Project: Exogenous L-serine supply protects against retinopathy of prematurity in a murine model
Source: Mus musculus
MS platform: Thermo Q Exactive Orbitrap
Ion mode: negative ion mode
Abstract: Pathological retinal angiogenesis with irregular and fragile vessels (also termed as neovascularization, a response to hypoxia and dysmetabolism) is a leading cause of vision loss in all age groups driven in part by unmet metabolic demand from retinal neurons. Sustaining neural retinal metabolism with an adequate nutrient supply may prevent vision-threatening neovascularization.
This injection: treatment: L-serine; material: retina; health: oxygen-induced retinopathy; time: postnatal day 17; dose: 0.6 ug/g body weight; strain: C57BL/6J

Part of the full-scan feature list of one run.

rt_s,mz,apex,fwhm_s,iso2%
485,136.100,1.6e4,17,-
485,237.039,1.6e4,17,-
485,304.051,1.2e4,16,-
485,531.225,1.2e4,20,-
485,255.018,1.1e4,18,-
485,206.029,1.1e4,48,-
486,193.070,1.0e5,11,-
486,203.066,3.0e4,16,-
486,121.028,2.9e4,18,-
486,239.958,1.2e4,13,-
488,75.007,5.1e4,20,-
488,83.013,1.7e4,32,-
490,149.044,6.6e4,20,-
490,78.958,1.4e4,20,-
491,178.814,2.2e4,37,-
491,178.982,1.6e4,18,-
491,151.061,1.6e4,40,-
491,221.029,1.2e4,74,-
492,196.993,7.6e4,43,-
492,292.890,1.7e4,11,-
494,173.956,4.3e4,32,-
494,203.833,3.0e4,24,-
494,784.148,2.1e4,14,-
494,194.938,2.1e4,23,-
495,194.867,9.4e4,39,-
495,196.865,8.0e4,40,-
495,205.831,3.1e4,24,-
495,198.864,2.0e4,40,-
495,156.943,1.2e4,24,-
496,293.113,3.1e4,11,-
496,174.953,2.7e4,36,-
496,196.071,2.4e4,11,-
496,155.945,2.2e4,31,-
496,132.866,1.3e4,18,-
499,94.963,1.8e4,11,-
503,225.054,5.3e4,23,-
503,429.153,3.2e4,11,-
503,94.996,1.9e4,20,-
503,204.078,1.2e4,12,-
505,116.049,9.8e4,14,-
505,225.063,8.5e4,14,-
505,160.060,7.8e4,11,-
505,107.933,6.5e4,42,-
505,124.006,5.5e4,20,-
505,377.047,5.1e4,20,-
505,259.129,3.9e4,12,-
505,334.026,2.9e4,16,-
505,142.065,2.8e4,15,-
505,134.046,2.3e4,28,-
505,216.098,2.2e4,8,-
505,493.144,1.4e4,14,-
505,352.087,1.4e4,14,-
505,117.019,1.3e4,19,-
505,192.022,1.2e4,22,-
506,241.037,2.5e4,16,-
506,82.960,1.2e4,18,-
507,121.028,1.9e4,12,-
510,393.090,4.6e4,12,-
510,376.113,2.0e4,11,-
511,195.043,6.6e4,16,-
511,303.002,1.5e4,16,-
513,106.020,2.4e4,8,-
514,187.096,6.2e4,12,-
514,149.046,3.9e4,19,-
514,153.029,3.5e4,15,-
514,203.868,3.2e4,49,-
514,205.866,3.0e4,43,-
514,150.008,1.8e4,11,-
514,224.876,1.8e4,13,-
514,150.075,1.3e4,11,-
515,226.038,4.4e4,9,-
515,323.072,3.1e4,9,-
515,166.016,1.2e4,9,-
517,172.023,7.9e4,12,-
517,105.018,5.3e4,8,-
517,151.038,2.9e4,13,-
517,187.997,1.4e4,12,-
517,184.936,1.4e4,16,-
517,340.069,1.3e4,9,-
517,139.937,1.3e4,17,-
518,322.008,7.4e4,8,-
518,212.833,7.2e4,8,-
518,214.832,6.7e4,7,-
518,283.067,2.8e4,7,-
518,321.074,2.4e4,7,-
518,240.053,2.3e4,11,-
518,328.022,2.2e4,7,-
518,216.829,2.0e4,8,-
518,182.048,1.8e4,12,-
518,121.028,1.8e4,11,-
518,109.941,1.8e4,17,-
519,223.797,4.6e4,8,-
521,221.799,3.5e4,9,-
521,207.999,2.3e4,7,-
521,225.795,2.0e4,9,-
521,166.012,1.6e4,9,-
522,127.896,6.6e4,14,-
522,186.017,1.9e4,9,-
522,206.001,1.7e4,7,-
522,335.048,1.7e4,5,-
523,112.987,2.1e4,19,-
523,222.043,1.8e4,12,-
523,94.963,1.7e4,19,-
523,157.011,1.5e4,7,-
523,100.039,1.4e4,17,-
523,303.932,1.3e4,5,-
525,175.061,3.8e4,13,-
525,259.004,1.2e4,12,-
525,226.933,1.1e4,23,-
526,149.044,9.0e4,11,-
526,224.802,2.2e4,15,-
526,134.046,1.8e4,12,-
526,256.960,1.5e4,14,-
526,160.061,1.4e4,14,-
527,319.006,1.3e4,25,-
529,111.007,9.9e4,23,-
529,208.984,6.7e4,23,-
529,189.039,2.6e4,10,-
529,180.032,1.5e4,14,-
530,226.011,5.8e4,24,-
530,112.987,2.8e4,8,-
530,293.027,2.0e4,20,-
531,132.029,3.6e4,9,-
531,228.008,2.3e4,22,-
531,376.117,2.2e4,14,-
531,378.096,2.1e4,9,-
531,150.885,2.0e4,16,-
531,152.882,1.7e4,18,-
531,264.054,1.5e4,9,-
531,290.087,1.3e4,9,-
531,157.060,1.3e4,11,-
533,138.859,4.3e4,22,-
533,175.061,3.3e4,7,-
534,239.002,8.7e4,8,-
534,75.007,6.1e4,12,-
534,155.045,2.8e4,19,-
534,238.006,2.2e4,8,-
534,316.980,2.1e4,7,-
534,108.901,2.0e4,15,-
534,119.034,1.5e4,12,-
534,194.995,1.4e4,11,-
534,148.862,1.1e4,9,-
535,250.980,9.7e4,20,-
535,312.907,8.5e4,8,44
535,195.050,8.0e4,14,-
535,209.933,7.5e4,9,31
535,220.970,7.4e4,12,-
535,288.908,6.4e4,8,-
535,252.977,4.8e4,20,-
535,276.931,4.3e4,7,-
535,146.865,3.4e4,9,-
535,336.897,3.1e4,7,-
535,276.977,3.1e4,7,-
535,222.967,3.1e4,11,-
535,300.967,3.0e4,5,-
535,134.999,2.7e4,7,-
535,329.921,2.7e4,5,-
535,233.923,2.6e4,8,-
535,144.868,2.6e4,9,-
535,257.924,2.3e4,7,-
535,245.042,2.3e4,9,-
535,287.910,2.2e4,8,-
535,117.018,2.1e4,14,-
535,302.065,2.1e4,16,-
535,78.958,2.0e4,8,-
535,198.953,1.9e4,7,-
535,110.898,1.8e4,9,-
535,311.911,1.8e4,5,-
535,259.919,1.7e4,5,-
535,243.026,1.6e4,15,-
535,279.038,1.6e4,22,-
535,234.920,1.6e4,9,-
535,244.022,1.6e4,15,-
535,280.937,1.5e4,15,-
535,305.046,1.5e4,9,-
535,278.974,1.4e4,8,-
535,188.091,1.4e4,11,-
535,187.107,1.3e4,11,-
535,260.917,1.3e4,5,-
535,225.023,1.2e4,7,-
535,440.990,1.2e4,11,-
537,98.966,9.0e4,14,-
537,307.066,6.7e4,9,-
537,95.060,5.2e4,8,-
537,173.003,2.5e4,12,-
537,173.055,1.9e4,9,-
537,212.927,1.7e4,12,-
537,130.956,1.7e4,15,-
538,241.029,5.2e4,16,-
538,162.039,4.3e4,5,-
538,136.890,4.1e4,10,-
538,204.032,4.0e4,12,-
538,215.031,3.7e4,12,-
538,256.058,3.6e4,7,-
538,198.003,1.9e4,6,-
538,217.029,1.4e4,15,-
540,173.828,4.8e4,19,-
540,84.950,4.1e4,11,-
540,210.981,2.2e4,25,-
540,258.055,1.4e4,10,-
